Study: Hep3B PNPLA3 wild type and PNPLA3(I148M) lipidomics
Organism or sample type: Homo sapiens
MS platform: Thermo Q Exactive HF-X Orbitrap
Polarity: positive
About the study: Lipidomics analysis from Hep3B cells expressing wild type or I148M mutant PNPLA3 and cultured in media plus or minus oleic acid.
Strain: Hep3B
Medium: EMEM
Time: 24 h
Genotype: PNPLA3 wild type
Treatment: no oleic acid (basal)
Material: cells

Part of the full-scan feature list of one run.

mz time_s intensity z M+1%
891.596 803 4.3e6 1 54
771.634 803 1.7e6 - -
817.578 803 1.5e6 - -
615.534 803 8.0e5 - -
1279.824 804 2.3e6 1 77
745.657 804 1.4e6 1 58
644.494 804 1.2e6 1 39
914.581 804 7.1e5 - -
798.541 805 2.1e6 - -
829.678 805 1.2e6 1 64
831.639 805 9.9e5 - -
874.631 805 7.4e5 - -
708.609 805 6.3e5 - -
772.641 806 1.0e6 - -
1027.912 806 8.1e5 1 89
1006.860 806 7.9e5 - -
826.559 806 7.9e5 - -
825.619 807 2.0e6 - -
1106.755 807 1.3e6 1 57
1309.835 807 1.3e6 1 75
1323.043 807 1.2e6 1 66
1338.063 807 9.0e5 - -
1326.862 807 7.5e5 - -
745.621 808 6.5e6 1 43
1103.940 808 4.5e6 1 74
1349.058 808 1.6e6 1 89
806.568 809 4.8e6 1 58
558.509 809 4.1e6 1 41
579.438 809 2.9e6 1 36
523.472 809 2.0e6 1 44
848.616 809 2.0e6 1 65
686.573 809 1.3e6 1 58
691.527 809 8.0e5 - -
1129.955 810 4.6e6 1 82
285.242 810 3.3e6 1 16
876.646 810 6.1e5 - -
723.510 810 6.1e5 - -
1327.865 810 5.6e5 - -
751.594 811 1.5e6 - -
986.713 811 1.4e6 1 72
1337.059 811 8.8e5 - -
1561.198 811 6.4e5 - -
846.600 812 1.1e6 1 61
1155.970 813 5.5e6 1 75
706.538 813 3.7e6 - -
1375.074 813 9.8e5 1 77
419.315 813 5.9e5 - -
750.591 814 6.9e6 - -
605.454 814 4.3e6 1 52
1080.740 814 2.9e6 1 50
1205.986 814 1.4e6 1 95
768.338 814 9.4e5 - -
986.886 814 8.6e5 - -
780.940 814 8.4e5 - -
538.539 814 7.7e5 - -
688.520 814 7.7e5 - -
1534.177 814 7.6e5 - -
740.556 814 6.6e5 - -
884.613 814 5.5e5 - -
862.631 815 6.7e6 1 58
549.487 815 4.2e6 1 39
655.469 815 3.4e6 1 41
664.457 815 1.2e6 - -
1363.073 815 1.2e6 - -
1560.193 815 9.5e5 - -
1068.686 815 8.1e5 1 66
1586.210 815 6.4e5 - -
313.273 816 5.3e6 1 23
934.636 816 1.4e6 1 63
889.652 816 9.6e5 - -
799.660 816 7.0e5 - -
311.258 817 5.5e6 1 30
1232.002 817 1.9e6 1 68
617.514 817 1.6e6 1 51
361.273 817 1.2e6 - -
287.237 817 6.8e5 - -
1181.986 817 4.5e6 1 80
780.552 817 1.4e6 1 51
1253.809 817 6.7e5 1 95
797.653 818 6.3e6 - -
719.577 818 5.5e6 - -
702.542 818 5.2e6 1 34
524.540 818 4.2e6 1 30
681.484 818 4.0e6 1 44
643.529 818 2.1e6 1 49
774.517 818 1.5e6 1 56
214.396 818 1.2e6 - -
774.666 818 1.2e6 - -
1528.129 818 8.1e5 - -
658.595 818 6.6e5 - -
339.289 819 6.0e6 1 29
575.503 819 3.6e6 1 54
653.549 819 1.9e6 1 48
592.537 819 1.6e6 - -
617.550 819 1.4e6 1 38
1258.018 819 1.3e6 1 100
841.641 819 1.2e6 - -
1570.175 819 1.1e6 1 79
1364.077 819 9.5e5 - -
593.514 819 9.5e5 - -
1504.127 819 6.0e5 - -
805.889 819 6.0e5 - -
631.469 820 5.0e6 1 43
1208.002 820 3.1e6 1 85
1532.157 820 6.5e5 1 82
812.527 820 6.4e5 - -
394.353 820 5.6e5 - -
629.550 821 6.7e6 1 51
798.655 821 2.8e6 - -
803.625 821 2.7e6 - -
1132.771 821 2.4e6 1 63
1544.164 821 2.0e6 1 97
1540.131 821 1.9e6 1 96
1389.090 821 1.3e6 1 103
1582.177 821 1.1e6 1 119
1564.130 821 1.1e6 1 92
1427.102 821 7.5e5 1 99
776.649 821 6.2e5 - -
1529.134 821 5.8e5 - -
745.593 822 6.2e6 - -
777.609 822 5.5e6 1 16
792.551 822 5.4e6 1 48
823.601 822 3.2e6 - -
728.559 822 3.0e6 1 48
860.614 822 2.5e6 1 63
1502.115 822 1.3e6 1 90
584.473 822 1.3e6 - -
858.598 822 1.3e6 1 38
1401.087 822 8.1e5 1 95
1608.192 822 6.3e5 - -
819.427 822 6.3e5 - -
808.519 822 5.6e5 - -
591.534 823 2.8e6 - -
754.535 823 2.0e6 1 46
600.468 823 1.1e6 - -
804.574 823 9.9e5 - -
1506.142 823 5.7e5 - -
876.584 824 7.0e5 - -
669.545 824 6.1e5 - -
686.572 825 3.8e6 1 50
850.570 825 1.1e6 1 62
766.571 825 8.8e5 1 45
708.505 825 8.8e5 - -
214.398 825 7.6e5 - -
818.640 825 6.9e5 - -
504.041 825 5.5e5 - -
850.632 825 2.8e6 1 57
691.526 825 2.4e6 1 50
775.687 825 6.0e5 - -
864.572 825 5.9e5 - -
914.662 825 5.5e5 - -
822.597 826 6.3e6 - -
856.652 826 7.5e5 - -
1324.854 826 5.7e5 - -
712.587 826 5.5e5 - -
772.642 827 9.4e5 - -
812.685 827 5.9e5 - -
774.535 829 1.2e6 - -
795.609 830 2.9e6 - -
771.636 830 1.3e6 - -
819.641 830 5.8e5 - -
847.689 831 1.1e6 1 44
890.637 831 9.0e5 1 49
1136.766 831 8.1e5 1 76
970.718 832 6.5e5 1 98
804.548 833 7.2e5 - -
794.606 834 5.1e6 - -
550.555 834 2.0e6 1 31
659.513 834 6.8e5 - -
641.549 834 6.2e5 1 39
869.608 834 5.6e5 - -
824.615 834 6.1e6 1 58
1106.755 834 2.4e6 1 60
610.585 834 2.1e6 1 43
842.591 834 1.8e6 1 54
604.506 834 1.1e6 1 43
1123.781 834 6.0e5 1 57
820.621 835 4.4e6 1 54
778.575 835 3.9e6 1 48
1181.039 835 2.8e6 1 66
632.473 835 2.1e6 - -
575.503 835 2.0e6 1 40
657.592 835 1.5e6 - -
1207.055 835 1.2e6 1 66
530.530 835 8.1e5 - -
742.572 835 6.2e5 - -
313.273 836 2.1e6 1 18
1207.995 836 1.7e6 1 100
868.606 836 9.1e5 - -
264.268 836 5.9e5 - -
452.394 836 5.9e5 - -
1234.018 837 2.8e6 1 86
313.321 837 8.7e5 - -
657.485 838 5.4e6 1 41
337.273 838 3.2e6 1 29
601.519 838 1.8e6 1 54
619.530 838 1.0e6 1 34
668.617 838 9.8e5 - -
719.650 838 6.6e5 - -
1279.826 838 5.9e5 - -
339.289 839 2.0e6 1 23
1260.033 839 1.4e6 1 93
663.566 839 6.4e5 - -
826.631 840 5.9e6 - -
745.655 841 3.3e6 - -
665.598 841 1.9e6 1 52
684.611 841 1.0e6 - -
1028.919 841 9.5e5 1 54
1237.814 841 9.2e5 1 71
704.631 841 7.4e5 - -
468.389 841 6.8e5 - -
713.655 841 5.4e5 - -
723.602 842 3.3e6 1 46
274.274 842 2.4e6 - -
665.655 842 1.9e6 1 50
729.661 842 1.8e6 1 37
707.605 842 1.4e6 1 60
1005.856 842 1.3e6 1 68
1011.906 842 1.2e6 1 64
352.246 842 6.8e5 - -
290.269 842 5.5e5 - -
725.687 843 5.5e5 - -
746.664 844 1.5e6 1 31
271.151 844 7.3e5 - -
703.655 844 6.0e5 - -
830.592 844 5.5e5 1 51
1027.913 844 1.2e6 - -
824.661 844 8.5e5 1 51
717.613 845 5.7e5 - -
686.573 846 4.7e6 1 49
691.527 846 4.0e6 1 50
683.657 846 8.6e5 - -
944.702 846 5.7e5 1 47
818.566 847 2.7e6 1 51
707.499 847 1.9e6 1 64
641.598 847 1.0e6 1 59
658.624 847 9.0e5 1 51
732.589 847 7.5e5 - -
700.606 847 6.6e5 - -
772.621 848 2.7e6 1 49
655.565 848 1.9e6 1 60
665.512 848 1.1e6 1 47
618.582 848 9.2e5 1 27
384.326 848 5.9e5 - -
669.545 848 5.7e5 1 59
827.634 849 3.4e6 - -
667.613 849 2.0e6 - -
768.588 849 1.8e6 1 51
660.556 849 1.3e6 1 46
1566.147 849 1.2e6 1 92
369.351 849 1.0e6 1 27
910.634 849 9.3e5 1 59
600.571 849 7.8e5 1 45
633.581 849 7.0e5 - -
712.587 850 3.1e6 1 48
717.543 850 2.0e6 - -
733.516 850 1.0e6 1 45
640.563 850 8.5e5 1 54
629.550 851 6.3e6 1 43
792.551 851 5.6e6 1 48
860.614 851 2.3e6 1 47
1540.132 851 2.0e6 1 87
1353.862 852 4.3e6 1 73
888.647 852 4.0e6 1 62
1370.888 852 1.9e6 1 68
1375.844 852 1.4e6 1 85
841.641 852 1.1e6 - -
818.603 852 6.8e5 - -
868.200 852 6.8e5 1 62
808.520 852 6.1e5 - -
850.570 852 6.0e5 1 56
807.635 853 4.9e6 1 44
891.665 853 1.8e6 - -
1120.771 853 1.3e6 1 58
758.605 853 9.0e5 - -
1582.177 853 5.7e5 1 85
796.621 854 6.3e6 1 47
1558.177 854 1.1e6 1 113
828.637 854 1.0e6 - -
614.548 854 2.1e6 1 46
672.525 854 8.2e5 - -
890.662 855 3.4e6 - -
574.555 855 3.3e6 1 42
592.566 855 3.1e6 1 33
809.641 855 6.7e5 - -
946.572 856 7.2e5 - -
1152.799 856 5.9e5 - -
781.620 857 3.6e6 1 37
863.635 857 2.6e6 - -
822.637 857 2.2e6 1 57
879.588 857 6.9e5 - -
872.616 857 5.8e5 - -
865.651 858 6.4e6 1 35
570.547 858 1.8e6 1 37
789.533 858 1.6e6 - -
626.514 858 1.4e6 - -
789.550 858 1.2e6 - -
1198.089 858 8.7e5 1 102
914.661 858 7.7e5 - -
764.644 858 5.5e5 - -
610.540 859 3.8e6 1 43
1398.148 859 2.5e6 1 90
346.333 859 1.5e6 - -
853.588 859 9.5e5 - -
858.669 859 9.1e5 - -
820.584 860 6.8e6 1 45
605.583 860 4.4e6 1 32
636.555 860 2.8e6 1 52
299.258 860 1.8e6 - -
214.397 860 1.4e6 - -
1424.160 860 9.8e5 - -
844.580 860 8.2e5 - -
886.628 860 7.7e5 - -
1429.120 860 7.4e5 - -
785.589 861 6.4e6 - -
862.631 861 4.3e6 - -
662.572 861 2.4e6 1 42
800.554 861 1.7e6 1 51
938.676 861 1.2e6 - -
1372.131 861 1.1e6 1 88
603.495 861 6.2e5 - -
756.635 862 2.0e6 1 43
852.587 862 1.5e6 - -
1610.206 862 1.3e6 1 79
579.534 862 1.2e6 - -
852.647 862 1.2e6 - -
598.540 862 9.3e5 - -
814.702 862 1.5e6 - -
788.751 862 1.3e6 - -
1524.191 862 9.4e5 1 78
541.450 862 6.5e5 - -
631.565 863 3.3e6 1 60
1586.204 863 1.1e6 1 96
806.637 863 8.4e5 - -
580.538 863 8.2e5 - -
203.655 863 7.2e5 - -
1629.256 863 6.9e5 - -
822.484 863 5.6e5 - -
765.610 864 6.9e6 1 19
1560.193 864 3.9e6 1 103
1602.239 864 2.7e6 1 127
768.794 864 1.3e6 - -
756.481 864 1.1e6 - -
1391.103 864 1.0e6 1 98
821.471 864 1.0e6 - -
1598.207 864 7.2e5 - -
769.810 864 5.6e5 - -
794.568 865 1.9e6 1 52
807.876 865 9.0e5 - -
818.470 865 6.9e5 - -
1576.225 866 5.8e6 1 97
833.651 866 5.6e6 1 56
795.131 866 3.7e6 - -
782.180 866 3.7e6 - -
1550.209 866 3.1e6 1 91
1518.146 866 2.0e6 1 88
746.632 866 1.9e6 - -
796.146 866 1.8e6 - -
1579.235 866 1.4e6 - -
872.567 866 1.0e6 - -
302.793 866 7.6e5 - -
1508.161 867 2.3e6 1 101
624.555 867 1.4e6 - -
789.509 867 1.0e6 - -
789.042 867 9.2e5 - -
302.789 867 8.1e5 - -
325.273 867 5.7e5 - -
789.533 868 2.7e6 - -
214.394 868 2.1e6 - -
808.665 868 1.9e6 - -
752.569 868 1.5e6 - -
740.641 868 1.5e6 - -
791.667 868 8.2e5 - -
784.165 868 6.7e5 - -
790.025 868 6.3e5 - -
788.213 869 1.3e6 1 60
816.680 869 8.3e5 - -
1094.756 869 7.8e5 - -
784.521 869 7.5e5 - -
1558.242 869 7.3e5 - -
787.068 869 7.3e5 - -
1578.235 869 3.1e6 - -
1556.160 869 1.7e6 - -
788.456 869 1.1e6 - -
1514.113 869 9.0e5 1 81
716.554 869 8.8e5 - -
764.566 869 6.8e5 - -
1418.126 869 6.3e5 - -
788.549 870 4.3e6 1 57
788.505 870 2.0e6 - -
783.171 870 1.9e6 - -
778.576 870 1.6e6 1 61
1568.166 870 1.4e6 1 78
800.108 870 1.2e6 - -
759.674 870 7.7e5 - -
567.573 870 7.6e5 - -
809.669 871 1.0e6 - -
830.522 871 9.9e5 - -
825.611 871 9.5e5 - -
1337.866 872 6.1e6 1 95
